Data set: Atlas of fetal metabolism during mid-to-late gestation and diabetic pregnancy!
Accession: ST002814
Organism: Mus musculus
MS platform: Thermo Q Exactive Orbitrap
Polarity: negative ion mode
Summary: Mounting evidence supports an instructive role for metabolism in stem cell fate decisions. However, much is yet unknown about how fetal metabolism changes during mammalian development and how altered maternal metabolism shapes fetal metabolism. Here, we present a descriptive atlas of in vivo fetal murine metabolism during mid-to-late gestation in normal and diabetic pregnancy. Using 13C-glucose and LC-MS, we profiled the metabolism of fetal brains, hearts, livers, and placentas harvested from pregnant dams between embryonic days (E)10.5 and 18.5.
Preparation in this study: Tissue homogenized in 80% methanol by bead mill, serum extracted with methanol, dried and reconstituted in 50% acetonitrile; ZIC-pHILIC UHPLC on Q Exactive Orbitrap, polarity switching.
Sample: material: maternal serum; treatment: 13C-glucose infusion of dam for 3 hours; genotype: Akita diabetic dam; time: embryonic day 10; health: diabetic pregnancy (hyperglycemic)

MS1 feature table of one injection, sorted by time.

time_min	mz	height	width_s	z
5.82	215.0461	1.8e4	26	-
5.82	85.0027	1.8e4	111	-
5.82	116.9268	1.8e4	52	-
5.82	259.9195	1.8e4	29	-
5.82	427.9629	1.6e4	32	-
5.87	168.0762	2.8e5	22	1
5.87	217.1066	2.6e5	26	1
5.87	122.9659	8.0e4	58	-
5.87	140.9846	5.3e4	42	-
5.87	331.0895	4.3e4	13	-
5.87	134.9714	4.1e4	22	-
5.87	253.0917	3.4e4	19	-
5.87	288.0201	2.4e4	16	-
5.87	358.8788	1.9e4	16	-
5.87	164.9534	1.7e4	123	-
5.93	105.0177	3.1e5	23	1
5.93	119.0333	1.4e5	32	-
5.93	258.9198	9.2e4	55	-
5.93	276.9303	6.8e4	55	-
5.93	108.0277	4.1e4	23	-
5.93	342.0409	3.3e4	19	-
5.93	209.0890	3.2e4	22	-
5.93	114.0411	3.1e4	16	-
5.93	180.0577	2.9e4	29	-
5.93	185.0801	2.6e4	107	-
5.93	308.0561	2.6e4	45	-
5.93	179.0335	2.5e4	29	-
5.93	966.5653	2.2e4	23	-
5.93	182.9759	2.1e4	42	-
5.98	187.1072	3.3e5	23	1
5.98	249.0062	1.3e5	26	-
5.98	160.0057	8.3e4	38	-
5.98	178.0164	7.1e4	35	1
5.98	633.1733	6.1e4	108	1
5.98	351.9815	5.2e4	29	-
5.98	235.9523	5.1e4	45	-
5.98	145.0602	3.7e4	26	-
5.98	182.9443	3.6e4	47	-
5.98	333.9713	3.6e4	29	-
5.98	182.9792	3.5e4	61	-
5.98	361.0724	3.0e4	19	-
5.98	304.9797	2.7e4	13	-
5.98	152.0006	2.0e4	26	-
5.98	966.6767	1.9e4	29	-
5.98	320.0882	1.7e4	13	-
6.03	305.0101	1.9e5	23	-
6.03	242.0398	1.1e5	26	-
6.03	334.1005	9.2e4	16	-
6.03	153.0263	8.3e4	26	-
6.03	336.8969	7.6e4	55	-
6.03	405.1024	6.6e4	19	-
6.03	212.0218	4.8e4	23	-
6.03	342.1324	4.7e4	26	-
6.03	304.0097	4.6e4	73	-
6.03	325.0743	4.5e4	23	-
6.03	180.0380	4.4e4	19	-
6.03	116.0158	4.3e4	35	-
6.03	411.0890	4.0e4	39	-
6.03	264.1079	3.8e4	26	-
6.03	308.0117	3.1e4	29	-
6.03	326.0776	3.1e4	23	-
6.03	114.0672	2.9e4	23	-
6.03	432.0073	2.7e4	19	-
6.03	335.1447	2.7e4	19	-
6.03	258.0137	2.6e4	29	-
6.03	155.0002	2.6e4	19	-
6.03	356.0822	2.4e4	16	-
6.03	138.0213	2.4e4	13	-
6.03	602.2392	2.0e4	16	-
6.03	162.0391	1.9e4	29	-
6.03	310.1283	1.9e4	38	-
6.03	461.9750	1.7e4	16	-
6.03	187.0707	1.6e4	19	-
6.03	112.0387	1.6e4	39	-
6.03	336.1487	1.6e4	19	-
6.03	247.0812	1.5e4	19	-
6.08	383.1207	5.3e5	19	1
6.08	202.0470	4.8e5	26	1
6.08	354.0302	4.6e5	19	1
6.08	391.1528	4.2e5	23	1
6.08	151.0595	2.2e5	26	-
6.08	312.1188	1.6e5	19	1
6.08	324.0709	1.1e5	23	-
6.08	399.0945	8.2e4	19	-
6.08	137.0346	7.8e4	16	-
6.08	128.0085	7.2e4	22	-
6.08	413.1345	7.1e4	29	1
6.08	300.0380	6.0e4	45	-
6.08	218.0210	5.8e4	26	-
6.08	220.0812	4.7e4	29	-
6.08	152.0628	4.7e4	26	-
6.08	263.0986	4.6e4	19	-
6.08	594.2075	4.5e4	16	-
6.08	361.1392	4.3e4	16	-
6.08	114.0180	4.3e4	29	-
6.08	153.0663	3.6e4	26	-
6.08	327.0809	3.5e4	19	-
6.08	270.1278	2.9e4	16	-
6.08	300.0244	2.8e4	19	-
6.08	333.0107	2.8e4	16	-
6.08	144.0649	2.8e4	54	-
6.08	156.0763	2.7e4	26	-
6.08	236.0587	2.7e4	22	-
6.08	330.0913	2.3e4	19	-
6.08	421.0764	2.2e4	16	-
6.08	154.0695	2.1e4	19	-
6.08	369.1756	2.1e4	26	-
6.08	275.9339	2.0e4	45	-
6.08	181.0618	1.7e4	19	-
6.08	255.0338	1.7e4	13	-
6.08	335.9005	1.6e4	45	-
6.08	233.0655	1.6e4	19	-
6.08	308.0770	1.5e4	16	-
6.14	229.0469	3.1e5	22	1
6.14	277.0851	2.8e5	22	1
6.14	252.1077	2.2e5	22	1
6.14	159.0759	1.5e5	22	-
6.14	215.0911	8.2e4	32	-
6.14	520.2637	5.8e4	13	-
6.14	180.1290	4.2e4	22	-
6.14	522.2429	4.0e4	13	-
6.14	141.0652	4.0e4	22	-
6.14	362.0762	3.7e4	16	-
6.14	542.2456	3.5e4	13	-
6.14	544.2247	3.5e4	13	-
6.14	174.0758	3.0e4	35	-
6.14	346.1602	2.8e4	22	-
6.14	246.0970	2.6e4	16	-
6.14	276.0534	2.6e4	32	-
6.14	244.1177	2.6e4	48	-
6.14	178.0530	2.5e4	19	-
6.14	204.0286	2.5e4	32	-
6.14	292.1502	2.2e4	13	-
6.14	227.0912	2.0e4	42	-
6.14	401.1542	1.9e4	16	-
6.14	195.0498	1.8e4	32	-
6.14	177.0327	1.8e4	36	-
6.14	127.9973	1.5e4	22	-
6.19	341.1702	2.0e5	19	1
6.19	339.1907	1.3e5	19	1
6.19	132.0284	8.8e4	54	-
6.19	182.9380	8.6e4	23	-
6.19	230.1020	8.3e4	19	-
6.19	205.0702	7.9e4	26	-
6.19	363.1518	6.0e4	19	-
6.19	361.1729	5.8e4	19	-
6.19	217.0815	5.3e4	22	-
6.19	283.0672	4.4e4	23	-
6.19	94.9913	2.8e4	79	-
6.19	552.2567	2.7e4	16	-
6.19	209.0653	2.3e4	26	-
6.19	278.0690	2.1e4	19	-
6.19	129.0370	1.6e4	26	-
6.19	231.0859	1.5e4	39	-
6.19	258.0971	1.5e4	13	-
6.25	120.0649	4.6e4	23	-
6.25	417.1130	2.7e4	23	-
6.25	160.0962	2.7e4	23	-
6.25	170.0999	2.4e4	61	-
6.25	94.9547	2.3e4	61	-
6.25	376.1471	2.1e4	16	-
6.25	290.0869	2.0e4	23	-
6.25	330.1289	2.0e4	13	-
6.25	94.9698	1.7e4	13	-
6.25	304.0792	1.6e4	13	-
6.30	164.0371	4.2e5	23	-
6.30	220.1176	3.2e5	23	1
6.30	158.1170	2.1e5	23	-
6.30	347.0567	1.9e5	19	1
6.30	138.0383	1.9e5	42	-
6.30	99.0435	1.6e5	23	-
6.30	189.0865	1.6e5	23	1
6.30	338.0023	9.4e4	19	1
6.30	141.0152	8.8e4	23	-
6.30	342.1175	7.8e4	23	-
6.30	193.0703	5.8e4	26	-
6.30	304.1001	5.1e4	19	-
6.30	228.0863	4.7e4	32	-
6.30	201.1231	4.4e4	19	-
6.30	184.9864	4.3e4	48	-
6.30	327.1580	4.2e4	23	-
6.30	305.0974	3.9e4	26	-
6.30	174.9531	3.3e4	48	-
6.30	166.0331	2.9e4	23	-
6.30	343.0616	2.9e4	42	-
6.30	139.0361	2.7e4	19	-
6.30	184.9528	2.7e4	23	-
6.30	262.1285	2.5e4	13	-
6.30	137.9850	2.5e4	52	-
6.30	132.0649	2.3e4	39	-
6.30	211.0683	2.2e4	16	-
6.30	381.2221	2.1e4	13	-
6.30	83.0122	2.0e4	19	-
6.30	203.1024	1.9e4	19	-
6.30	135.0330	1.8e4	16	-
6.30	290.0669	1.8e4	19	-
6.30	94.9821	1.7e4	48	-
6.35	172.9563	4.3e5	52	-
6.35	146.0442	3.5e5	23	1
6.35	287.0509	1.7e5	23	1
